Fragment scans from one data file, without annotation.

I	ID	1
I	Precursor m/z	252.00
Peak,mz,Relative intensity
1,115.0000,0.30
2,202.0000,1.00
